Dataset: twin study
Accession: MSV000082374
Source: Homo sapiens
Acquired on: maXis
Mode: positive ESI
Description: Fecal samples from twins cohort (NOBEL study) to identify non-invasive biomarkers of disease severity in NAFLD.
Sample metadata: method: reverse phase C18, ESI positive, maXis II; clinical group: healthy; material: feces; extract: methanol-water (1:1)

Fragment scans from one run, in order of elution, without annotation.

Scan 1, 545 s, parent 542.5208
[240.273|4, 252.275|10, 253.277|2, 270.282|16, 272.261|13, 288.297|3, 506.499|8, 507.500|2, 524.512|100, 525.516|30, 526.513|7, 542.522|23]

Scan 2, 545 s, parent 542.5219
[95.084|3, 97.099|2, 240.272|6, 252.272|12, 270.281|27, 271.290|4, 272.261|8, 288.298|2, 506.496|8, 507.503|4, 524.511|100, 525.512|31, 526.517|6, 542.521|21]

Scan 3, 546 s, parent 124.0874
[83.060|8, 84.048|12, 124.088|100]

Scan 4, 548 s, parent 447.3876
[93.066|3, 97.098|3, 109.100|3, 120.095|3, 122.073|3, 128.070|3, 135.082|29, 136.083|3, 141.171|4, 151.075|3, 157.061|3, 163.076|14, 164.082|4, 165.092|100, 166.099|10, 175.075|3, 179.114|4, 181.054|3, 181.091|12, 191.103|3, 205.124|9, 207.145|4, 221.230|3, 305.142|3, 360.320|3, 383.366|8, 401.379|4, 402.394|5, 429.378|60, 430.380|20, 431.373|6, 431.403|4, 444.305|3, 445.234|5, 445.321|4, 447.387|72]

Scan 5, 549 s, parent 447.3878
[83.085|3, 93.068|3, 107.087|15, 109.103|5, 111.115|6, 119.087|4, 131.082|3, 135.082|34, 149.098|3, 154.097|3, 159.117|3, 163.080|5, 163.113|7, 165.092|90, 166.097|20, 179.109|4, 181.089|10, 192.185|4, 203.040|3, 205.125|4, 217.137|5, 219.142|3, 232.130|3, 249.182|3, 293.201|3, 389.226|3, 401.383|8, 402.393|4, 404.229|3, 429.328|4, 429.377|87, 430.379|18, 431.367|5, 445.312|3, 445.370|3, 447.389|100]

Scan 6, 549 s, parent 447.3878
[79.054|4, 83.085|3, 107.087|4, 109.105|2, 123.039|3, 123.079|3, 135.081|15, 136.085|4, 138.073|2, 139.076|4, 151.074|2, 153.096|5, 162.869|2, 163.074|8, 163.117|4, 164.078|5, 165.091|100, 166.097|4, 167.095|4, 177.087|2, 180.119|3, 181.088|4, 191.146|3, 205.135|3, 219.137|3, 383.385|4, 401.348|3, 401.378|4, 402.393|7, 411.359|4, 427.360|2, 429.377|79, 430.379|14, 430.424|3, 431.382|4, 447.388|76]

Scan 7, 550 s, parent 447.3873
[85.103|4, 91.054|4, 107.086|8, 108.088|4, 110.108|6, 135.081|33, 136.082|4, 137.099|5, 139.077|10, 149.138|4, 159.119|4, 160.121|5, 161.061|9, 163.076|20, 163.115|4, 165.092|82, 166.058|4, 166.096|13, 179.070|5, 181.089|4, 191.108|8, 191.153|5, 203.145|4, 205.123|16, 231.142|4, 252.183|4, 401.338|5, 401.374|7, 402.386|9, 405.162|4, 429.379|100, 430.378|31, 431.002|4, 445.273|5, 445.381|4, 447.388|88]

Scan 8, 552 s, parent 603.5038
[125.132|1, 133.103|1, 137.119|1, 190.164|1, 195.145|1, 252.085|1, 265.138|1, 293.274|1, 295.155|1, 300.271|1, 321.243|6, 321.284|1, 322.246|2, 323.256|3, 486.377|1, 537.502|1, 563.728|1, 600.488|1, 600.567|1, 601.513|2, 603.504|100]

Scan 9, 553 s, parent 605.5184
[321.243|8, 323.260|4, 603.503|69, 605.520|100]

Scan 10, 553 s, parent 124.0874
[83.059|4, 124.086|100]

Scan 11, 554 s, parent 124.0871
[107.059|11, 124.087|100]

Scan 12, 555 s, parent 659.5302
[80.057|3, 85.095|6, 87.026|4, 95.082|4, 105.048|5, 121.102|7, 127.072|4, 135.118|7, 136.113|4, 161.128|10, 163.146|3, 171.077|3, 171.126|4, 177.130|3, 179.177|3, 185.149|3, 219.211|3, 223.168|4, 232.178|3, 275.194|3, 283.267|7, 287.244|4, 289.234|3, 299.274|6, 312.200|3, 315.232|4, 326.262|3, 337.272|3, 357.286|15, 358.312|15, 361.184|3, 401.300|3, 656.568|5, 657.468|3, 657.549|4, 659.534|100]

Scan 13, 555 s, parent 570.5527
[81.069|3, 83.086|2, 95.086|4, 97.102|3, 109.100|3, 233.232|2, 238.256|2, 254.288|5, 256.268|4, 257.268|2, 266.286|15, 267.298|3, 268.268|8, 269.267|3, 272.266|3, 283.269|3, 284.298|25, 285.299|8, 298.323|3, 302.221|2, 302.312|6, 326.310|2, 510.493|10, 511.492|3, 534.533|14, 535.539|10, 552.543|100, 553.547|42, 554.549|7, 570.554|69]

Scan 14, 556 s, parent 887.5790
[445.209|9, 459.215|8, 461.204|10, 461.224|9, 462.211|8, 473.202|12, 475.214|14, 476.220|23, 477.233|18, 478.247|9, 488.234|9, 489.238|7, 493.246|8, 503.244|26, 504.246|9, 516.262|10, 517.228|7, 518.229|9, 521.218|10, 521.265|26, 522.251|10, 531.240|14, 532.255|10, 536.242|12, 548.252|8, 549.252|44, 550.261|16, 559.236|19, 577.253|10, 591.274|25, 592.271|13, 608.271|15, 609.279|84, 610.283|31, 611.306|8, 887.578|100]

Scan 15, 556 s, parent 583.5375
[81.071|9, 85.100|9, 93.068|8, 95.090|14, 109.099|14, 123.118|12, 195.140|7, 195.207|7, 226.257|8, 252.271|51, 253.279|11, 254.285|7, 265.256|47, 266.251|10, 270.283|15, 272.261|7, 283.260|12, 284.268|11, 286.209|8, 299.258|8, 300.294|9, 301.217|100, 303.236|42, 304.239|9, 476.487|8, 478.499|6, 506.499|22, 522.493|11, 524.512|82, 525.510|55, 530.511|9, 564.564|7, 565.535|8, 566.522|38, 567.526|31, 581.466|9]

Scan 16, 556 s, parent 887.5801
[391.189|5, 405.210|4, 433.210|5, 447.181|6, 448.194|8, 449.235|6, 452.219|5, 459.222|5, 461.202|7, 462.198|5, 464.222|4, 473.232|4, 475.224|13, 476.233|11, 477.233|12, 478.238|7, 488.227|7, 489.230|8, 500.231|5, 503.251|31, 504.253|7, 505.268|6, 515.253|9, 521.262|12, 531.246|13, 532.255|4, 548.248|5, 549.255|26, 550.259|14, 559.234|6, 591.269|21, 592.270|7, 608.269|17, 609.276|50, 610.290|21, 887.580|100]

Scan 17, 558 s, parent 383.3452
[124.046|2, 130.064|2, 131.069|2, 144.083|3, 146.102|2, 147.092|2, 156.065|2, 156.082|2, 158.081|3, 168.069|2, 171.093|8, 172.100|3, 174.116|3, 179.069|3, 181.084|3, 182.088|3, 185.110|5, 186.121|10, 187.125|54, 188.131|10, 196.101|8, 197.111|14, 198.117|7, 199.125|11, 200.133|6, 201.136|3, 210.996|2, 211.125|18, 213.040|2, 213.142|5, 237.180|2, 351.841|2, 368.321|3, 381.227|2, 381.333|29, 383.347|100]

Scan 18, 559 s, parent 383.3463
[143.062|1, 171.093|2, 172.101|2, 173.104|1, 174.117|1, 185.108|2, 186.116|3, 187.124|17, 188.124|1, 197.107|1, 199.125|3, 200.130|2, 211.127|3, 213.140|1, 368.324|2, 381.331|16, 383.347|100]

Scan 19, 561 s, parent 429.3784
[83.086|8, 85.102|3, 97.103|2, 109.101|3, 119.087|2, 121.072|2, 121.102|2, 137.099|4, 149.097|6, 151.149|2, 162.067|2, 163.112|15, 165.092|82, 166.096|9, 173.137|2, 175.081|2, 177.091|6, 177.129|3, 191.109|5, 205.122|10, 206.128|2, 219.140|8, 233.152|2, 233.186|2, 234.155|2, 247.170|5, 275.206|3, 289.218|4, 290.253|3, 303.238|4, 317.248|3, 331.266|2, 373.325|2, 401.370|2, 411.367|2, 429.381|100]

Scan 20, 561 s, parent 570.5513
[81.070|2, 95.086|5, 123.119|2, 254.287|5, 266.286|12, 267.294|2, 268.269|5, 284.298|23, 285.299|4, 286.275|4, 302.309|8, 308.300|2, 310.280|2, 510.500|2, 534.532|22, 535.537|8, 552.542|100, 553.546|36, 554.548|4, 570.554|60]

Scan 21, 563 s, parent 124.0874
[83.063|9, 124.086|100]

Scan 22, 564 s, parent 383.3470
[130.064|1, 146.097|1, 171.093|2, 172.101|1, 173.108|1, 174.115|1, 185.110|2, 186.117|4, 187.124|19, 188.128|2, 199.125|3, 200.133|1, 213.140|1, 368.324|1, 383.347|100]

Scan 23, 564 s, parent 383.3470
[130.066|1, 146.094|1, 159.093|1, 160.101|1, 171.094|3, 172.101|3, 173.108|1, 174.118|1, 185.109|3, 186.117|8, 187.124|28, 188.128|4, 197.110|1, 198.118|1, 199.125|4, 200.130|3, 213.141|3, 368.323|2, 383.347|100]

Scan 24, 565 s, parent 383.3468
[171.093|1, 172.100|2, 174.115|1, 185.110|1, 186.116|4, 187.124|15, 188.127|2, 199.124|2, 200.132|1, 213.140|1, 368.323|1, 383.347|100]

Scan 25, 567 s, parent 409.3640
[130.064|1, 145.089|1, 146.092|1, 157.082|1, 159.095|1, 169.070|1, 171.094|2, 172.100|1, 173.107|1, 174.119|1, 185.109|1, 186.116|5, 187.123|23, 187.175|1, 188.129|2, 189.135|1, 198.116|1, 199.125|7, 200.135|2, 213.141|2, 256.211|1, 283.228|1, 285.228|1, 306.178|1, 310.241|1, 324.261|1, 394.337|2, 395.346|1, 409.363|100]

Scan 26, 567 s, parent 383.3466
[157.073|1, 160.100|1, 171.092|6, 172.100|6, 173.108|5, 174.116|4, 185.109|6, 186.117|15, 187.124|59, 188.130|8, 199.125|13, 200.130|6, 201.143|1, 213.140|7, 214.143|2, 368.327|4, 383.346|100]

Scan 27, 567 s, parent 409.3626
[131.078|1, 136.122|1, 146.096|1, 147.097|1, 171.087|1, 172.105|1, 173.120|1, 174.111|1, 175.119|1, 185.108|1, 186.116|6, 187.125|12, 188.126|1, 198.117|1, 199.125|5, 200.131|2, 213.140|3, 265.107|1, 284.225|1, 321.210|1, 347.260|1, 383.351|1, 394.345|2, 395.346|1, 398.967|1, 405.012|1, 407.202|1, 407.244|1, 409.362|100]

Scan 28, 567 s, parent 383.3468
[131.072|1, 131.097|1, 145.078|2, 146.095|1, 153.095|1, 157.076|3, 158.070|1, 160.100|2, 169.077|2, 171.092|8, 172.101|14, 173.107|11, 174.112|1, 175.087|1, 183.096|1, 184.095|1, 185.107|7, 186.116|12, 187.124|43, 188.130|3, 198.114|2, 199.124|9, 200.128|6, 201.139|4, 211.125|2, 212.135|1, 213.141|4, 214.148|1, 368.327|5, 369.326|2, 370.325|1, 383.347|100]

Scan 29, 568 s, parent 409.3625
[139.074|1, 145.088|1, 148.100|1, 171.093|1, 172.097|1, 172.123|1, 173.103|4, 174.093|1, 185.106|3, 186.116|3, 187.126|17, 188.130|3, 196.118|1, 199.125|3, 199.203|1, 200.130|4, 211.123|1, 213.146|2, 213.230|1, 215.180|1, 225.143|1, 227.161|1, 239.163|1, 241.103|1, 279.134|1, 279.162|1, 323.084|1, 349.191|1, 363.251|1, 394.345|3, 395.349|1, 407.154|1, 407.217|1, 407.262|1, 407.344|1, 409.362|100]

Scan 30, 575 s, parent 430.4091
[81.067|5, 94.052|4, 95.085|4, 97.097|4, 105.068|6, 106.071|6, 109.102|7, 110.104|7, 112.074|7, 119.089|7, 123.116|5, 128.108|10, 134.103|7, 145.104|8, 148.110|7, 161.133|7, 163.145|4, 176.078|9, 188.157|4, 189.156|10, 194.146|4, 207.107|4, 216.179|5, 229.200|6, 276.283|5, 290.260|8, 301.290|8, 346.315|8, 371.351|3, 397.400|11, 413.198|3, 430.411|100]

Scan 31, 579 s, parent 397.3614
[119.082|1, 120.086|1, 133.079|1, 147.093|1, 171.094|5, 172.101|5, 174.117|2, 185.108|2, 186.115|4, 186.146|1, 187.124|32, 188.128|3, 198.110|1, 199.123|5, 199.150|1, 200.137|2, 201.139|1, 213.129|1, 213.164|1, 214.141|1, 228.169|2, 313.306|1, 382.342|1, 395.225|1, 395.344|1, 397.362|100]

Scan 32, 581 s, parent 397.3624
[130.064|1, 146.094|1, 158.092|1, 159.095|1, 171.094|2, 172.098|3, 185.110|3, 186.116|3, 187.124|19, 188.132|2, 199.127|4, 200.132|1, 213.140|2, 382.334|2, 383.334|1, 395.209|1, 397.363|100]

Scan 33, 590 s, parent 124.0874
[83.062|4, 84.136|2, 124.088|100]

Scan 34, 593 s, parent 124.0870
[83.061|4, 124.088|100]

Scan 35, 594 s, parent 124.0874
[83.061|4, 97.075|4, 107.057|5, 124.088|100]
